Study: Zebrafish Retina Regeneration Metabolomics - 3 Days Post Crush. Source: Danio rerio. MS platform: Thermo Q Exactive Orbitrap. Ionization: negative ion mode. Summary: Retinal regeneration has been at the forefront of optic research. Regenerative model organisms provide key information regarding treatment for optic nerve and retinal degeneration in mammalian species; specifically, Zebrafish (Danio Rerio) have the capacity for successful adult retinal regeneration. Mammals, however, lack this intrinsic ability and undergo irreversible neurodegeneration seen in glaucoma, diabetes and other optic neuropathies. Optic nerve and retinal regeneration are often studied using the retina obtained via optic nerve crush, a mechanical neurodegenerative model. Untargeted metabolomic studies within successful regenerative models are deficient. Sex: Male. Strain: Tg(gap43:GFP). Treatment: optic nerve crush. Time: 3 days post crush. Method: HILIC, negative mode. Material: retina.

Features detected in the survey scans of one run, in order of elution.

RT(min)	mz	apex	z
3.10	202.108	4.6e5	1
3.10	195.906	3.3e5	-
3.10	161.913	2.6e5	-
3.10	284.993	2.3e5	-
3.10	134.865	1.9e5	-
3.10	217.854	1.9e5	-
3.10	134.896	1.7e5	-
3.10	148.022	1.5e5	-
3.10	263.984	1.3e5	-
3.10	196.902	1.2e5	-
3.10	136.862	1.2e5	-
3.10	294.832	1.2e5	-
3.10	232.940	1.2e5	-
3.12	115.039	7.8e5	-
3.12	101.023	6.5e5	-
3.12	251.079	6.3e5	1
3.12	132.867	4.8e5	-
3.12	160.935	4.0e5	-
3.12	234.899	4.0e5	-
3.12	134.864	2.6e5	-
3.12	154.936	2.3e5	-
3.12	176.983	1.4e5	-
3.12	184.934	1.2e5	-
3.12	83.024	1.2e5	-
3.12	190.969	1.2e5	-
3.12	341.067	1.0e5	-
3.12	258.865	1.0e5	-
3.13	99.008	3.4e5	-
3.15	170.996	4.9e5	-
3.15	175.024	2.6e5	-
3.15	307.966	2.2e5	-
3.15	164.035	2.2e5	-
3.15	245.034	1.2e5	-
3.17	143.107	1.8e6	-
3.17	211.977	6.0e5	-
3.17	120.037	2.6e5	-
3.17	172.097	2.1e5	-
3.17	112.038	1.1e5	-
3.19	113.048	1.8e6	-
3.19	112.048	8.3e5	-
3.19	165.055	3.1e5	-
3.19	312.990	2.5e5	-
3.19	322.079	1.2e5	-
3.19	304.032	1.1e5	-
3.20	172.957	5.6e5	-
3.20	145.086	3.2e5	-
3.20	346.197	2.3e5	1
3.20	110.035	1.7e5	-
3.22	101.023	8.0e5	1
3.22	200.034	3.4e5	-
3.22	246.061	1.5e5	-
3.22	277.120	1.3e5	-
3.22	235.066	1.3e5	-
3.22	132.038	1.2e5	-
3.22	202.031	1.0e5	-
3.24	112.985	4.5e5	-
3.24	190.118	3.9e5	-
3.24	195.051	3.1e5	-
3.24	150.025	2.5e5	-
3.26	113.023	8.3e5	1
3.26	172.957	6.7e5	-
3.26	936.579	3.4e5	1
3.26	232.979	1.5e5	-
3.26	294.085	1.4e5	-
3.26	172.072	1.3e5	-
3.27	131.034	2.0e6	-
3.27	101.060	1.7e6	-
3.27	234.062	1.3e6	-
3.27	131.071	7.6e5	-
3.27	71.013	6.9e5	-
3.27	148.028	6.2e5	-
3.27	190.051	4.2e5	-
3.27	132.056	4.1e5	1
3.27	162.042	2.3e5	-
3.27	374.328	1.7e5	-
3.27	110.035	1.6e5	-
3.27	164.102	1.4e5	-
3.29	237.062	5.5e5	-
3.29	204.066	1.3e5	-
3.31	331.079	2.2e5	-
3.34	181.071	8.1e5	1
3.34	210.070	3.4e5	1
3.34	864.579	1.5e5	-
3.34	90.027	1.5e5	-
3.36	129.091	4.6e5	-
3.36	121.050	4.2e5	-
3.36	223.082	1.8e5	-
3.36	157.027	1.7e5	-
3.36	151.020	1.4e5	-
3.36	259.114	1.3e5	-
3.38	101.060	1.6e6	-
3.38	236.043	1.3e6	1
3.38	132.867	6.1e5	-
3.38	294.120	2.9e5	-
3.38	151.039	2.6e5	-
3.38	270.076	2.1e5	-
3.40	109.040	2.0e6	-
3.40	214.022	6.4e5	-
3.40	151.029	6.3e5	-
3.40	193.071	5.9e5	-
3.40	185.009	5.6e5	1
3.40	174.934	5.5e5	-
3.40	234.099	4.3e5	-
3.40	220.065	3.7e5	-
3.40	524.279	3.5e5	1
3.40	99.925	3.3e5	-
3.40	310.973	2.7e5	-
3.40	285.127	2.0e5	-
3.40	277.156	1.7e5	-
3.40	212.041	1.2e5	-
3.40	395.097	1.1e5	-
3.41	152.023	1.7e6	-
3.41	136.891	1.4e6	-
3.41	151.023	9.1e5	-
3.43	194.906	8.9e5	-
3.43	268.963	4.3e5	-
3.43	189.000	1.8e5	-
3.43	268.997	1.7e5	-
3.43	173.008	1.6e5	-
3.43	122.035	1.5e5	-
3.45	303.060	1.2e6	-
3.45	247.015	1.1e6	1
3.45	208.985	1.0e6	-
3.45	251.952	4.5e5	-
3.45	290.945	3.0e5	-
3.45	261.025	2.8e5	-
3.45	104.024	2.4e5	-
3.47	325.042	9.7e5	1
3.47	157.036	9.6e5	1
3.47	187.003	4.7e5	-
3.47	108.019	4.4e5	-
3.47	236.079	3.5e5	-
3.47	527.166	1.7e5	-
3.47	248.957	1.7e5	-
3.47	236.004	1.1e5	-
3.47	222.044	1.1e5	-
3.47	239.043	1.0e5	-
3.48	193.072	1.5e6	1
3.48	134.864	9.3e5	-
3.48	239.078	4.4e5	-
3.48	210.982	3.4e5	-
3.48	121.040	2.2e5	-
3.48	248.925	1.5e5	-
3.48	249.004	1.4e5	-
3.48	161.913	1.3e5	-
3.50	878.500	3.9e5	1
3.50	330.052	3.6e5	-
3.50	292.998	3.0e5	-
3.50	233.029	2.6e5	-
3.50	99.008	2.4e5	-
3.50	342.089	2.4e5	-
3.50	156.998	2.0e5	-
3.50	210.063	1.5e5	-
3.50	281.088	1.2e5	-
3.50	232.950	1.1e5	-
3.52	188.093	1.8e5	-
3.52	257.090	1.2e5	-
3.53	180.052	7.8e5	-
3.53	289.980	2.5e5	-
3.53	162.933	2.1e5	-
3.53	167.836	1.6e5	-
3.53	311.141	1.1e5	-
3.55	144.967	2.3e5	-
3.55	127.000	1.7e5	-
3.55	213.017	1.4e5	-
3.57	134.894	1.7e6	-
3.57	169.011	2.4e5	-
3.57	194.032	1.1e5	-
3.59	176.038	2.7e5	-
3.59	390.105	2.3e5	-
3.59	197.007	1.1e5	-
3.60	318.052	9.4e5	1
3.60	524.279	6.0e5	1
3.60	98.024	2.8e5	-
3.60	91.029	2.4e5	-
3.62	118.058	4.8e5	1
3.62	235.974	3.4e5	-
3.62	110.035	1.8e5	-
3.64	316.891	5.2e5	1
3.64	142.924	3.8e5	-
3.64	119.016	3.3e5	-
3.64	236.971	1.6e5	-
3.64	158.126	1.3e5	-
3.64	178.815	1.2e5	-
3.64	305.936	1.2e5	-
3.64	315.894	1.2e5	-
3.66	238.913	2.0e6	-
3.66	143.107	1.9e6	-
3.66	161.935	1.7e6	1
3.66	234.976	3.9e5	-
3.66	239.913	2.9e5	-
3.66	121.040	2.1e5	-
3.66	294.832	1.1e5	-
3.66	236.919	1.1e5	-
3.66	283.989	1.1e5	-
3.66	217.003	1.1e5	-
3.67	411.109	1.7e6	1
3.67	435.153	1.4e6	1
3.67	375.132	1.3e6	1
3.67	255.089	1.2e6	1
